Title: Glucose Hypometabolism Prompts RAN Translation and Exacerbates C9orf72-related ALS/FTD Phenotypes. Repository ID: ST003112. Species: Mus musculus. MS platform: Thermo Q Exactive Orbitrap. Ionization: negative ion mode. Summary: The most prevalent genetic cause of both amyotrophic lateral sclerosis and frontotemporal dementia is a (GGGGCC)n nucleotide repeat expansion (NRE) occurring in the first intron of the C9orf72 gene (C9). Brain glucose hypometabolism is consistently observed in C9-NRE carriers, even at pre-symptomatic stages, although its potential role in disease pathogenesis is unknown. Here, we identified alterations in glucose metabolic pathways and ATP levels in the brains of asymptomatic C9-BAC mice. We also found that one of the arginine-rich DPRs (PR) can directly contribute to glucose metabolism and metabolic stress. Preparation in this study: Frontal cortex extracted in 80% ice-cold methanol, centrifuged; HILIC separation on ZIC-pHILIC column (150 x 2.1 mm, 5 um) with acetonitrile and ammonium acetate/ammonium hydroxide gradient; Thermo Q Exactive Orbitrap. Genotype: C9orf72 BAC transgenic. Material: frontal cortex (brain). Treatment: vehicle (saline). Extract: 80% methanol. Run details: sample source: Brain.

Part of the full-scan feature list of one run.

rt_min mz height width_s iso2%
0.43 89.024 1.0e6 8 -
0.43 155.002 8.0e5 19 -
0.70 89.024 1.0e6 15 -
0.70 155.002 7.7e5 8 -
0.82 155.002 7.6e5 12 -
0.82 101.024 4.5e5 263 -
0.93 89.024 9.6e5 8 -
1.00 155.002 7.3e5 7 -
1.25 155.002 7.5e5 21 -
1.32 89.024 1.0e6 10 -
1.39 88.004 4.3e5 21 -
1.46 89.024 9.2e5 4 -
1.55 155.002 7.4e5 8 -
1.78 89.024 8.2e5 11 -
1.84 155.002 7.3e5 25 -
2.03 89.024 9.6e5 18 -
2.12 155.002 7.3e5 5 -
2.18 168.989 9.0e6 6 -
2.18 212.979 7.5e6 7 -
2.18 274.979 4.2e5 7 -
2.22 155.002 7.2e5 17 -
2.24 89.024 1.0e6 22 -
2.24 88.004 4.6e5 84 -
2.27 170.833 4.6e5 55 49
2.27 168.836 3.1e5 49 -
2.46 155.002 6.9e5 10 -
2.80 239.032 7.1e5 9 1
2.80 155.002 6.8e5 8 -
2.98 155.002 7.0e5 8 -
3.14 89.024 8.9e5 9 -
3.16 88.004 4.1e5 17 -
3.20 174.986 5.9e5 6 -
3.22 112.981 5.2e5 11 -
3.22 130.087 4.7e5 17 -
3.26 89.024 9.2e5 8 -
3.26 112.989 6.4e5 15 -
3.26 114.989 4.6e5 6 -
3.28 113.017 5.4e5 9 -
3.28 117.019 3.9e5 19 -
3.32 112.985 1.2e8 19 -
3.32 155.002 7.5e5 38 -
3.32 194.988 3.9e5 16 -
3.34 128.035 3.6e6 113 -
3.34 226.978 3.4e6 12 1
3.37 112.981 1.0e6 9 -
3.37 113.018 5.5e5 11 -
3.39 89.024 9.9e5 10 -
3.39 174.986 9.1e5 19 -
3.43 121.041 3.6e5 9 -
3.45 112.955 2.8e5 4 -
3.49 89.024 9.3e5 12 -
3.58 88.004 4.6e5 100 -
3.69 137.024 8.0e5 16 -
3.98 89.024 8.2e5 8 -
4.02 155.002 7.2e5 14 -
4.11 89.024 8.0e5 9 -
4.11 131.071 4.3e5 23 -
4.20 89.024 8.1e5 9 -
4.20 155.002 7.2e5 8 -
4.45 89.024 7.8e5 12 -
4.56 89.024 8.8e5 7 -
4.70 111.020 5.4e6 14 -
4.83 89.024 7.4e5 8 -
4.86 233.103 5.2e5 16 -
4.92 130.087 4.7e5 94 -
4.95 155.002 7.7e5 44 -
5.13 155.002 8.5e5 17 -
5.15 130.087 5.0e5 12 -
5.17 348.092 6.7e5 20 -
5.19 457.151 8.7e5 12 5
5.21 326.110 8.3e7 17 2
5.21 134.047 2.9e7 18 -
5.21 266.089 1.6e7 15 1
5.21 302.066 7.8e6 18 31
5.21 190.054 3.9e6 13 5
5.21 329.085 2.8e6 20 2
5.21 533.186 2.7e6 14 4
5.21 540.175 1.4e6 19 -
5.21 408.113 3.1e5 23 -
5.23 541.171 5.6e6 19 4
5.23 135.044 5.9e5 18 -
5.23 101.024 3.9e5 8 -
5.25 129.019 4.5e5 11 -
5.25 312.095 4.0e5 15 -
5.25 808.268 3.6e5 17 12
5.27 112.986 1.3e6 101 -
5.27 89.024 9.3e5 5 -
5.27 156.991 3.1e5 311 -
5.29 637.159 4.1e5 21 -
5.33 117.056 1.6e6 12 -
5.41 89.024 1.0e6 13 -
5.45 230.013 4.8e5 11 4
5.47 88.004 4.4e5 30 -
5.47 101.024 3.8e5 37 -
5.53 89.024 9.3e5 10 -
5.64 112.052 4.1e6 14 -
5.86 118.918 3.2e5 14 -
5.95 303.083 3.6e6 14 2
5.95 111.020 9.3e5 21 -
5.95 495.117 5.0e5 10 4
5.97 243.062 1.4e7 14 1
5.97 279.039 4.3e6 12 31
5.97 306.058 2.3e6 16 2
5.97 325.065 6.8e5 16 2
5.97 487.131 5.5e5 12 5
5.97 170.833 3.0e5 14 51
6.05 89.024 9.9e5 26 -
6.08 88.004 4.6e5 31 -
6.12 137.035 3.1e5 15 -
6.16 151.061 8.7e5 17 -
6.25 135.031 2.0e7 14 -
6.25 293.052 1.3e6 14 -
6.25 375.054 3.1e5 14 -
6.27 155.002 1.1e6 62 -
6.33 217.034 4.8e5 22 -
6.33 192.033 3.9e5 12 -
6.35 89.024 1.1e6 17 -
6.44 89.024 1.1e6 5 -
6.55 89.024 1.1e6 14 -
6.55 253.093 3.2e5 12 -
6.62 164.071 6.6e6 12 -
6.62 192.033 3.1e5 13 4
6.68 103.040 4.3e5 15 -
6.81 130.087 1.1e7 13 -
6.81 131.090 7.2e5 13 -
6.81 88.004 4.8e5 25 -
6.87 89.024 1.2e6 11 -
6.92 118.918 7.2e5 17 -
6.94 194.906 5.3e5 36 -
6.98 330.069 6.1e5 15 -
7.00 119.035 5.5e6 280 -
7.02 88.004 4.7e5 11 -
7.02 303.050 3.8e5 16 35
7.04 267.073 2.2e7 14 1
7.04 535.154 1.1e6 11 5
7.04 349.076 5.2e5 21 -
7.06 218.103 8.5e6 10 1
7.06 437.214 6.7e5 7 4
7.06 281.099 6.6e5 11 -
7.06 486.184 5.7e5 9 4
7.06 557.136 3.9e5 15 -
7.06 309.112 3.6e5 10 6
7.06 322.077 3.3e5 10 -
7.06 254.080 2.8e5 11 34
7.08 410.130 3.9e5 11 -
7.08 392.120 3.2e5 11 -
7.16 131.091 3.1e5 10 -
7.20 89.024 1.2e6 10 -
7.29 130.051 7.1e5 13 -
7.34 142.998 4.2e5 17 -
7.36 190.036 4.3e5 42 -
7.38 89.024 1.3e6 5 -
7.38 233.030 1.0e6 86 -
7.40 228.993 6.5e5 46 -
7.40 111.009 4.0e5 43 -
7.40 208.986 3.6e5 46 -
7.42 88.004 4.3e5 26 -
7.47 166.018 2.8e6 12 4
7.47 112.988 3.0e5 24 -
7.51 142.998 4.3e5 17 -
7.51 274.981 3.1e5 13 30
7.53 226.996 2.0e6 46 -
7.53 254.015 1.5e6 43 2
7.53 129.019 1.2e6 57 -
7.53 203.082 1.0e6 14 -
7.53 242.078 6.0e5 13 -
7.53 236.005 4.3e5 46 -
7.55 223.082 6.4e5 13 -
7.58 181.050 9.2e5 12 -
7.60 148.044 2.8e6 12 5
7.62 103.040 1.7e6 16 -
7.71 89.024 1.8e6 11 -
7.71 243.062 5.2e5 13 -
7.73 178.018 5.7e5 12 4
7.75 160.061 4.5e5 12 -
7.80 89.024 1.4e7 4 1
7.92 187.042 6.8e7 14 1
7.92 186.045 1.8e7 12 25
7.92 221.012 1.5e6 11 3
7.92 115.021 5.9e5 17 -
7.94 89.046 1.7e6 4 -
7.94 288.986 1.3e6 17 -
7.94 89.001 9.2e5 9 -
7.94 201.038 5.7e5 10 -
7.96 179.056 1.6e6 11 -
7.96 171.027 1.3e6 15 -
7.96 187.048 1.0e6 11 75
7.96 215.010 9.5e5 197 5
7.96 270.975 6.1e5 20 -
7.96 287.989 3.9e5 17 -
7.99 89.024 3.6e8 5 1
7.99 125.001 3.4e5 14 -
7.99 247.013 2.8e5 14 -
8.03 87.009 9.2e5 57 -
8.03 103.040 8.3e5 23 -
8.05 89.024 3.1e8 9 -
8.05 117.019 5.5e5 174 -
8.07 190.014 3.1e5 83 -
8.11 116.072 4.6e6 13 -
8.15 129.019 1.1e6 21 -
8.17 89.024 1.4e8 4 -
8.17 282.084 1.4e6 13 -
8.19 114.056 2.3e6 10 -
8.19 116.035 3.6e5 252 -
8.23 89.024 9.8e7 11 -
8.23 217.083 7.2e5 9 -
8.25 151.061 9.5e5 12 -
8.27 89.027 5.2e5 11 -
8.29 119.035 5.6e6 33 -
8.29 130.087 7.2e5 20 -
8.33 222.134 1.1e6 15 -
8.35 303.060 5.2e5 15 -
8.35 210.038 2.9e5 12 -
8.37 151.026 2.7e7 16 1
8.37 320.062 2.4e6 12 3
8.37 152.002 1.6e6 13 5
8.37 280.068 1.6e6 11 -
8.37 88.004 4.7e5 77 -
8.37 304.035 2.9e5 11 -
8.39 128.035 2.1e7 12 1
8.39 141.017 4.4e6 316 -
8.39 302.051 1.3e6 11 -
8.39 129.039 1.2e6 12 -
8.39 217.003 1.0e6 187 -
8.39 142.998 5.6e5 20 -
8.39 201.025 5.2e5 189 -
8.39 152.023 3.8e5 17 -
8.43 89.024 4.6e7 11 -
8.43 302.000 5.3e5 15 -
8.43 169.017 4.9e5 10 -
8.49 155.010 1.2e6 10 2
8.51 220.119 1.1e6 11 -
8.51 214.022 7.1e5 20 -
8.51 111.020 6.3e5 16 -
8.51 235.953 3.8e5 9 -
8.51 105.019 3.7e5 5 -
8.53 146.082 4.0e5 11 -
8.56 89.024 3.2e7 7 -
8.58 283.078 6.1e5 11 -
8.60 222.134 4.2e6 6 1
8.60 187.072 1.5e6 9 1
8.60 173.009 1.5e6 48 1
8.60 190.036 5.5e5 10 -
8.60 112.988 3.6e5 26 -
8.60 281.107 3.5e5 6 -
8.62 208.119 1.8e6 7 -
8.62 142.998 6.4e5 12 -
8.64 194.103 3.1e5 7 -
8.64 179.056 2.8e5 17 -
8.68 236.005 1.4e6 21 2
8.70 127.001 1.1e6 23 1
8.70 105.019 9.7e5 24 2
8.70 91.003 9.0e5 12 -
8.70 112.986 6.4e5 131 -
8.70 140.986 3.6e5 24 -
8.72 254.015 4.3e6 14 2
8.72 202.987 3.4e5 19 -
8.74 180.066 2.6e6 13 -
8.76 235.953 5.6e5 14 -
8.78 146.046 1.3e6 11 -
8.80 89.024 2.3e7 6 -
8.80 144.030 3.6e5 14 -
8.89 226.996 1.6e6 45 33
8.91 89.024 1.9e7 10 -
8.91 203.019 7.4e5 13 -
8.93 185.022 1.9e6 10 1
8.93 377.049 3.4e5 9 -
9.00 89.024 1.6e7 10 -
9.00 189.040 1.3e6 10 -
9.06 299.007 3.7e5 17 6
9.08 181.072 1.1e6 14 -
9.10 124.991 2.4e7 14 5
9.10 317.018 2.0e6 14 4
9.13 298.956 1.7e6 14 -
9.13 157.036 4.1e5 14 -
9.13 75.009 3.7e5 89 -
9.15 376.934 7.6e5 15 13
9.17 89.024 1.3e7 12 -
9.19 75.009 4.0e5 62 -
9.23 171.066 5.7e5 13 -
9.25 230.103 2.9e5 10 -
9.30 194.906 3.0e5 14 -
9.30 232.924 2.9e5 13 -
9.32 126.905 8.2e5 14 -
9.32 208.934 4.3e5 18 -
9.34 172.958 2.1e6 40 -
9.34 232.979 6.2e5 20 -
9.34 189.004 4.0e5 15 -
9.36 117.019 6.3e5 76 -
9.36 326.961 4.6e5 8 -
9.38 152.996 2.5e6 10 -
9.38 345.022 6.9e5 9 -
9.40 111.009 3.6e5 102 -
9.42 88.040 1.7e6 4 -
9.42 196.028 1.6e6 12 4
9.42 239.077 4.6e5 21 -
9.48 316.116 1.1e7 10 2
9.48 242.080 1.9e6 11 1
9.48 239.115 6.7e5 10 -
9.48 252.066 6.1e5 11 5
9.48 89.043 2.9e5 5 -
9.50 181.029 8.4e5 12 5
9.50 343.050 3.8e5 14 -
9.52 387.165 2.7e6 11 2
9.52 132.030 1.1e6 10 -
9.52 130.051 4.5e5 10 -
9.54 130.057 3.3e5 5 -
9.56 89.024 1.1e7 6 -
9.60 130.062 5.9e7 12 -
9.60 88.040 3.0e7 13 -
9.60 261.131 4.1e6 10 1
9.60 131.065 2.7e6 12 -
9.60 392.201 1.6e6 10 2
9.60 89.043 1.0e6 5 -
9.60 131.059 6.3e5 12 -
9.60 654.339 4.4e5 11 5
9.60 189.088 3.8e5 12 -
9.60 294.993 3.5e5 14 -
9.60 523.270 2.9e5 10 -
9.62 105.019 9.9e5 11 -
9.62 89.044 9.6e5 10 -
9.62 212.065 6.7e5 20 -
9.62 304.078 4.7e5 14 -
9.64 253.130 3.9e5 11 -
9.68 112.052 4.4e6 53 -
9.68 283.113 1.1e6 24 -
9.68 127.051 1.1e6 8 -
9.68 208.986 3.7e5 46 -
9.72 89.024 9.5e6 7 -
9.74 125.018 3.6e5 12 -
9.74 228.081 2.9e5 13 -
9.76 292.067 1.7e6 12 -
9.76 142.998 8.6e5 16 -
9.76 309.094 3.8e5 12 -
9.76 126.031 3.6e5 80 -
9.76 74.025 3.5e5 11 -
9.76 161.057 3.5e5 11 -
9.79 118.051 2.2e7 12 1
9.79 310.078 3.3e6 11 3
9.79 129.019 1.9e6 65 -
9.79 173.009 1.7e6 19 1
9.79 99.009 5.5e5 60 -
9.79 236.005 5.1e5 22 -
9.79 139.984 3.3e5 13 -
9.79 298.114 3.3e5 10 -
9.83 89.024 9.6e6 13 -
9.83 94.980 4.8e5 61 -
9.85 154.062 3.6e6 17 2
9.85 292.016 2.1e6 12 -
9.85 226.996 1.7e6 26 32
9.85 254.015 1.6e6 23 2
9.85 131.046 4.5e5 12 -
9.87 235.953 5.1e5 20 -
9.91 135.030 1.7e7 11 1
9.91 327.057 1.5e6 11 3
9.93 308.995 1.4e6 11 -
9.93 386.972 3.6e5 10 9
9.97 89.024 8.3e6 7 -
9.99 172.958 1.6e6 17 -
9.99 287.052 1.5e6 12 -
9.99 232.979 4.4e5 18 -
9.99 194.906 3.0e5 16 -
10.01 245.043 4.9e6 11 2
10.01 189.004 4.4e5 17 -
10.01 208.934 3.7e5 20 -
10.03 117.019 6.8e5 53 -
10.03 209.030 4.6e5 28 -
10.05 216.087 3.2e5 11 -
10.07 319.027 1.1e6 7 -
10.07 102.056 6.7e5 5 -
10.07 313.113 3.1e5 6 -
10.07 375.949 3.0e5 6 -
10.09 297.972 1.6e6 7 -
10.09 292.058 4.6e5 17 -
10.09 142.998 4.0e5 22 -
10.11 337.089 9.5e5 10 -
10.11 319.078 8.6e5 11 -
10.11 167.021 7.7e5 11 -
10.13 102.056 4.5e6 5 -
10.13 145.055 4.2e5 11 -
10.15 89.024 7.8e6 6 -
10.15 116.072 4.9e5 89 -
10.17 291.131 7.3e5 11 -
10.17 88.004 4.9e5 84 -
10.17 292.036 4.1e5 11 5
10.17 227.065 3.9e5 17 -
10.21 145.062 1.2e8 13 1
10.21 102.056 1.3e7 5 -
10.21 146.065 6.7e6 13 -
10.21 127.051 3.6e6 13 -
10.21 79.957 6.7e5 7 -
10.23 270.076 2.1e6 13 5
10.23 124.011 1.4e6 15 108
10.23 146.059 8.5e5 13 -
10.23 124.015 3.4e5 13 -
10.23 109.041 3.3e5 17 -
10.23 123.999 2.9e5 9 -
10.25 271.004 9.1e5 27 -
10.25 874.094 5.1e5 11 28
10.25 374.036 3.4e5 11 -
